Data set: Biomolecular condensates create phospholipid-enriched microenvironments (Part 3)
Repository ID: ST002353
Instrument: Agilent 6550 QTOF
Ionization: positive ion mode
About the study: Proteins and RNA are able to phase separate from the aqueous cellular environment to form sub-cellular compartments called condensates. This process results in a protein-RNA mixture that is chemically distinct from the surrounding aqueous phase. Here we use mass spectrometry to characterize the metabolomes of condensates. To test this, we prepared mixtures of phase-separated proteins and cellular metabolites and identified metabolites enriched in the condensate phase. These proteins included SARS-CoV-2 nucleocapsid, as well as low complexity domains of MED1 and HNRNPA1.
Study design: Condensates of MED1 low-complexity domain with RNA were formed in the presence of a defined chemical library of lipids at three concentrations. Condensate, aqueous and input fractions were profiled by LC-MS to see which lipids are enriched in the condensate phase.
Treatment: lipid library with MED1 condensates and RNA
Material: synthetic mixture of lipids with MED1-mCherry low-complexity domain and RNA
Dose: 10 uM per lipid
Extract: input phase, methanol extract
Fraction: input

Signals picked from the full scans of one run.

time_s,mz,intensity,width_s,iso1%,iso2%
21,413.415,1.6e3,11,-,-
21,335.221,1.6e3,24,-,-
21,287.276,1.5e3,11,-,-
21,479.481,1.5e3,13,-,-
22,396.351,1.8e3,27,-,-
22,497.472,1.2e3,16,-,-
23,299.194,1.6e3,19,-,-
24,372.343,2.7e3,23,-,-
24,313.211,1.9e3,10,-,-
24,425.335,1.9e3,7,-,-
24,277.216,1.5e3,21,-,-
25,385.309,2.9e3,24,-,-
25,329.247,2.3e3,14,-,-
25,329.214,2.3e3,11,-,-
25,332.279,1.9e3,14,-,-
25,538.483,1.9e3,25,-,-
25,355.258,1.8e3,13,-,-
25,472.434,1.7e3,28,-,-
25,360.238,1.7e3,15,-,-
25,453.365,1.7e3,20,-,-
25,357.354,1.7e3,16,-,-
25,239.236,1.6e3,8,-,-
25,315.228,1.5e3,9,-,-
25,151.148,1.5e3,14,-,-
25,443.388,1.5e3,10,-,-
25,467.448,1.5e3,7,-,-
25,429.340,1.4e3,8,-,-
25,207.174,1.4e3,13,-,-
25,512.498,1.3e3,10,-,-
26,136.076,1.7e3,18,-,-
27,157.089,2.6e3,10,-,-
27,317.250,1.9e3,28,-,-
27,289.220,1.6e3,19,-,-
27,481.462,1.5e3,11,-,-
27,239.128,1.5e3,15,-,-
27,335.257,1.3e3,5,-,-
27,452.409,1.3e3,8,-,-
28,385.348,2.6e3,25,-,-
28,382.335,2.2e3,21,-,-
28,321.241,1.6e3,13,-,-
28,387.292,1.5e3,7,-,-
28,438.433,1.4e3,10,-,-
28,329.323,1.3e3,10,-,-
28,254.181,1.2e3,13,-,-
29,357.317,2.8e3,18,-,-
29,398.292,1.5e3,8,-,-
29,349.310,1.3e3,9,-,-
30,439.381,2.8e3,7,-,-
30,327.226,2.0e3,13,-,-
30,397.304,2.0e3,15,-,-
30,540.459,1.9e3,7,-,-
30,170.120,1.9e3,13,-,-
30,444.367,1.8e3,20,-,-
30,110.061,1.6e3,26,-,-
30,472.362,1.6e3,9,-,-
30,580.563,1.6e3,7,-,-
30,154.124,1.6e3,8,-,-
30,274.236,1.4e3,5,-,-
30,479.444,1.4e3,5,-,-
30,409.330,1.3e3,6,-,-
31,524.466,2.0e3,20,-,-
31,152.108,1.5e3,9,-,-
31,178.123,1.4e3,8,-,-
31,343.338,1.4e3,11,-,-
31,371.368,1.2e3,6,-,-
33,430.387,1.5e3,11,-,-
37,332.184,2.2e4,6,-,-
38,239.159,2.7e4,17,-,-
39,1275.191,3.1e4,16,-,-
39,203.106,2.8e4,41,-,-
39,220.145,2.7e4,11,-,-
39,607.158,2.7e4,7,-,-
39,149.060,2.1e4,6,-,-
39,257.176,2.1e4,9,-,-
40,311.257,2.2e4,11,-,-
41,222.120,2.3e4,14,-,-
43,283.263,2.4e4,13,-,-
43,271.191,2.2e4,10,-,-
44,641.108,2.6e4,17,-,-
44,322.295,2.5e4,42,-,-
46,253.264,2.5e4,14,-,-
50,209.188,2.2e4,31,-,-
52,421.336,2.7e4,44,-,-
54,412.281,2.2e4,22,-,-
60,335.011,2.2e4,7,-,-
62,408.369,1.9e4,8,-,-
63,452.395,2.8e4,14,-,-
63,336.326,2.8e4,17,-,-
63,438.380,2.6e4,15,-,-
63,935.643,2.4e4,18,-,-
63,380.337,2.3e4,12,-,-
63,466.411,1.9e4,8,-,-
63,460.294,1.8e4,7,-,-
64,824.620,2.1e4,20,-,-
64,100.076,2.0e4,23,-,-
64,903.379,1.7e4,12,-,-
65,510.437,2.6e4,13,-,-
65,689.228,2.3e4,15,-,-
65,349.018,1.8e4,16,-,-
65,808.623,1.8e4,15,-,-
65,425.366,1.5e4,10,-,-
66,492.324,2.8e4,16,-,-
66,308.187,2.4e4,21,-,-
66,342.302,2.0e4,18,-,-
66,419.088,1.7e4,15,-,-
67,475.298,3.1e4,19,-,-
67,342.227,3.0e4,42,-,-
67,482.406,3.0e4,14,-,-
67,675.212,2.4e4,16,-,-
67,569.435,2.4e4,18,-,-
67,341.197,1.9e4,13,-,-
67,344.282,1.8e4,16,-,-
67,367.321,1.6e4,11,-,-
68,370.259,3.1e4,42,-,-
68,323.186,2.7e4,24,-,-
68,341.269,2.6e4,23,-,-
68,254.140,2.5e4,22,-,-
68,286.239,2.3e4,16,-,-
68,339.289,2.3e4,23,-,-
68,554.463,2.1e4,9,-,-
68,253.180,2.0e4,16,-,-
68,369.336,2.0e4,12,-,-
68,222.149,1.9e4,16,-,-
68,346.259,1.9e4,17,-,-
68,305.271,1.9e4,16,-,-
68,344.014,1.8e4,14,-,-
68,356.318,1.8e4,15,-,-
68,353.340,1.7e4,11,-,-
68,789.582,1.5e4,8,-,-
68,771.572,1.5e4,7,-,-
68,586.434,1.4e4,8,-,-
69,225.149,2.8e4,23,-,-
69,300.255,2.3e4,19,-,-
69,259.157,2.2e4,13,-,-
69,330.265,2.2e4,21,-,-
69,281.247,1.9e4,12,-,-
69,370.334,1.8e4,15,-,-
69,355.256,1.7e4,10,-,-
69,281.210,1.7e4,9,-,-
69,183.101,1.6e4,9,-,-
69,225.185,1.6e4,12,-,-
69,383.351,1.6e4,11,-,-
69,275.164,1.5e4,9,-,-
69,256.195,1.4e4,8,-,-
70,277.251,2.8e4,42,-,-
70,355.232,2.5e4,21,-,-
70,355.320,2.5e4,18,-,-
70,526.432,2.4e4,12,-,-
70,706.453,2.3e4,20,-,-
70,372.315,2.2e4,21,-,-
70,325.310,2.2e4,15,-,-
70,328.286,2.1e4,19,-,-
70,163.075,2.0e4,14,-,-
70,353.305,2.0e4,20,-,-
70,224.166,2.0e4,18,-,-
70,374.290,1.8e4,14,-,-
70,265.181,1.8e4,11,-,-
70,309.205,1.8e4,12,-,-
70,369.301,1.7e4,11,-,-
70,197.154,1.7e4,12,-,-
70,109.101,1.6e4,11,-,-
70,228.232,1.6e4,7,-,-
70,185.117,1.6e4,8,-,-
70,308.300,1.4e4,7,-,-
70,185.154,1.4e4,15,-,-
71,585.430,3.1e4,22,-,-
71,311.295,3.0e4,21,-,-
71,355.285,2.8e4,26,-,-
71,314.271,2.7e4,22,-,-
71,230.175,2.5e4,25,-,-
71,171.138,2.5e4,44,-,-
71,583.415,2.5e4,19,-,-
71,349.346,2.4e4,15,-,-
71,249.221,2.4e4,27,-,-
71,308.279,2.0e4,23,-,-
71,298.202,1.9e4,17,-,-
71,250.184,1.9e4,14,-,-
71,219.174,1.9e4,21,-,-
71,316.250,1.9e4,13,-,-
71,253.215,1.8e4,12,-,-
71,201.107,1.8e4,12,-,-
71,232.155,1.8e4,12,-,-
71,278.210,1.7e4,12,-,-
71,179.107,1.7e4,6,-,-
71,169.087,1.6e4,10,-,-
71,427.378,1.5e4,6,-,-
71,473.265,1.5e4,7,-,-
71,388.306,1.5e4,14,-,-
71,279.269,1.5e4,6,-,-
71,219.102,1.4e4,6,-,-
72,195.138,3.1e4,42,-,-
72,512.416,3.1e4,11,-,-
72,341.305,3.0e4,21,-,-
72,327.254,2.7e4,24,-,-
72,102.127,2.5e4,12,-,-
72,296.208,2.3e4,18,-,-
72,181.122,2.3e4,17,-,-
72,95.085,2.2e4,14,-,-
72,251.199,2.1e4,14,-,-
72,223.169,2.1e4,17,-,-
72,267.160,2.0e4,15,-,-
72,267.123,2.0e4,12,-,-
72,329.271,2.0e4,11,-,-
72,152.107,1.9e4,10,-,-
72,363.362,1.9e4,10,-,-
72,272.223,1.8e4,14,-,-
72,360.275,1.8e4,14,-,-
72,258.207,1.8e4,11,-,-
72,279.231,1.7e4,9,-,-
72,273.208,1.7e4,10,-,-
72,202.144,1.7e4,9,-,-
72,302.235,1.7e4,12,-,-
72,239.200,1.6e4,9,-,-
72,274.201,1.6e4,8,-,-
72,165.091,1.6e4,9,-,-
72,318.227,1.5e4,8,-,-
72,288.220,1.4e4,8,-,-
72,137.096,1.4e4,6,-,-
72,233.190,1.3e4,12,-,-
73,271.227,3.2e4,24,-,-
73,243.160,2.9e4,23,-,-
73,280.190,2.9e4,41,-,-
73,229.144,2.7e4,21,-,-
73,246.171,2.6e4,17,-,-
73,256.263,2.5e4,15,-,-
73,210.116,2.5e4,16,-,-
73,257.211,2.4e4,15,-,-
73,301.239,2.3e4,14,-,-
73,161.096,2.3e4,21,-,-
73,199.134,2.2e4,15,-,-
73,309.172,2.2e4,17,-,-
73,111.044,2.1e4,12,-,-
73,167.107,2.1e4,10,-,-
73,629.152,2.1e4,10,-,-
73,211.133,2.0e4,18,-,-
73,328.212,2.0e4,12,-,-
73,243.195,2.0e4,13,-,-
73,244.191,2.0e4,16,-,-
73,261.242,1.9e4,9,-,-
73,259.193,1.9e4,10,-,-
73,212.165,1.9e4,13,-,-
73,123.081,1.9e4,13,-,-
73,343.287,1.9e4,10,-,-
73,197.118,1.9e4,15,-,-
73,216.159,1.9e4,9,-,-
73,215.128,1.8e4,8,-,-
73,265.253,1.8e4,11,-,-
73,287.227,1.8e4,10,-,-
73,327.078,1.8e4,9,-,-
73,289.250,1.8e4,10,-,-
73,273.174,1.7e4,10,-,-
73,357.297,1.7e4,8,-,-
73,287.187,1.6e4,8,-,-
73,265.215,1.6e4,8,-,-
73,264.196,1.6e4,11,-,-
73,313.144,1.6e4,9,-,-
73,369.258,1.6e4,8,-,-
73,214.182,1.5e4,9,-,-
73,335.230,1.5e4,4,-,-
73,338.234,1.5e4,7,-,-
73,229.179,1.5e4,9,-,-
73,309.280,1.5e4,7,-,-
73,275.257,1.4e4,7,-,-
73,199.097,1.4e4,6,-,-
73,240.162,1.4e4,4,-,-
73,205.086,1.4e4,5,-,-
73,172.097,1.3e4,4,-,-
73,97.065,1.3e4,4,-,-
74,570.455,2.3e4,7,-,-
74,584.473,2.2e4,6,-,-
74,518.339,1.6e4,7,-,-
74,598.489,1.6e4,5,-,-
75,556.443,2.7e4,5,-,-
76,1388.681,3.2e4,4,-,-
76,914.430,2.0e4,4,-,-
77,907.349,1.4e4,7,-,-
79,31.616,2.3e4,4,-,-
79,30.552,2.0e4,5,-,-
79,30.611,2.0e4,5,-,-
79,680.582,1.6e4,6,-,-
79,30.670,1.5e4,4,-,-
79,30.493,1.4e4,4,-,-
79,1336.574,9.6e3,4,172,-
80,902.897,3.0e4,6,-,-
80,690.530,2.9e4,5,47,-
80,31.496,2.8e4,6,-,-
80,31.556,2.8e4,6,-,-
80,668.547,2.7e4,6,41,-
80,724.608,2.3e4,6,55,-
80,695.442,2.2e4,6,54,-
80,646.504,2.0e4,5,51,-
80,31.437,1.8e4,5,-,-
80,718.526,1.8e4,5,-,-
80,624.522,1.7e4,7,-,-
80,768.635,1.5e4,5,-,-
80,674.496,1.4e4,5,-,-
80,682.563,1.4e4,5,-,-
80,31.676,1.4e4,4,-,-
80,762.552,1.4e4,5,-,-
80,1342.924,1.1e4,4,100,-
80,638.535,1.0e4,4,-,-
81,492.347,2.9e4,6,35,-
81,734.556,2.8e4,5,50,-
81,647.460,2.5e4,8,-,-
81,784.629,2.3e4,4,48,-
81,778.583,2.0e4,5,-,-
81,592.400,1.9e4,4,-,-
81,712.574,1.8e4,4,-,-
81,710.592,1.2e4,5,-,-
81,806.579,1.1e4,4,-,-
81,612.483,1.1e4,4,-,-
81,640.515,1.1e4,4,-,-
81,622.447,1.0e4,4,-,-
81,726.591,9.9e3,4,-,-
81,586.440,9.8e3,4,-,-
81,666.566,9.3e3,5,-,-
81,221.152,8.7e3,5,-,-
82,518.348,3.1e4,4,-,-
82,467.110,2.1e4,6,-,-
82,648.462,1.9e4,6,-,-
82,822.608,1.4e4,4,-,-
82,754.618,8.2e3,4,-,-
83,411.048,2.8e4,4,-,-
83,724.480,1.6e4,4,-,-
83,383.984,1.4e4,8,-,-
86,703.708,2.7e4,8,-,-
86,407.302,2.6e4,15,-,-
87,728.601,2.6e4,6,-,-
87,713.594,2.4e4,9,-,-
89,647.645,2.2e4,8,-,-
90,335.294,3.0e4,7,-,-
90,561.498,3.0e4,9,-,-
90,364.357,2.7e4,7,-,-
90,538.467,2.4e4,6,-,-
92,333.299,2.9e4,7,-,-
92,408.307,1.7e4,12,-,-
93,626.520,2.4e4,7,-,-
93,422.383,2.3e4,6,-,-
93,298.274,1.8e4,9,-,-
94,408.368,2.4e4,5,-,-
94,504.324,1.9e4,11,-,-
94,390.300,1.6e4,7,-,-
95,480.425,3.1e4,5,-,-
95,670.546,2.5e4,4,-,-
95,263.234,2.3e4,52,-,-
95,566.465,2.1e4,4,-,-
95,225.194,1.8e4,4,-,-
95,363.310,1.7e4,4,-,-
95,278.249,1.7e4,8,-,-
95,342.301,1.6e4,7,-,-
95,398.288,1.2e4,7,-,-
95,209.188,1.2e4,8,-,-
95,256.262,1.2e4,6,-,-
95,384.346,1.1e4,4,-,-
96,463.303,3.1e4,5,37,-
96,595.504,2.9e4,8,-,-
96,579.508,2.8e4,8,46,-
96,930.190,2.4e4,10,-,-
96,89.070,1.6e4,9,-,-
96,322.315,1.1e4,6,-,-
97,382.295,3.0e4,7,-,-
97,538.431,3.0e4,4,-,-
97,193.158,2.9e4,7,-,-
97,443.336,2.8e4,6,-,-
97,223.205,2.7e4,60,-,-
97,593.489,2.0e4,6,-,-
97,330.032,1.8e4,5,-,-
97,540.411,1.8e4,4,-,-
97,638.101,1.8e4,10,-,-
97,175.147,1.5e4,5,-,-
97,291.263,1.4e4,9,-,-
97,322.274,1.4e4,7,-,-
97,199.169,1.3e4,9,-,-
97,137.095,1.1e4,7,-,-
97,337.200,1.1e4,5,-,-
97,560.379,1.0e4,4,-,-
97,336.206,9.6e3,4,-,-
97,238.219,9.1e3,4,-,-
98,95.085,2.6e4,44,-,-
98,714.572,2.3e4,4,-,-
98,109.100,1.7e4,46,-,-
98,250.179,1.5e4,6,-,-
98,382.989,1.4e4,7,-,-
98,197.154,1.3e4,6,-,-
98,181.122,1.3e4,8,-,-
98,171.138,1.3e4,7,-,-
98,286.241,1.3e4,6,-,-
98,952.173,1.2e4,6,-,-
98,257.175,1.2e4,4,-,-
98,355.286,1.2e4,8,-,-
98,614.509,1.1e4,5,-,-
98,269.174,1.1e4,5,-,-
98,341.270,1.1e4,6,-,-
98,277.247,1.1e4,5,-,-
98,199.133,9.9e3,4,-,-
98,278.179,9.8e3,6,-,-
98,251.199,9.6e3,5,-,-
98,111.080,9.5e3,4,-,-
98,115.075,8.2e3,6,-,-
99,421.241,3.1e4,5,-,-
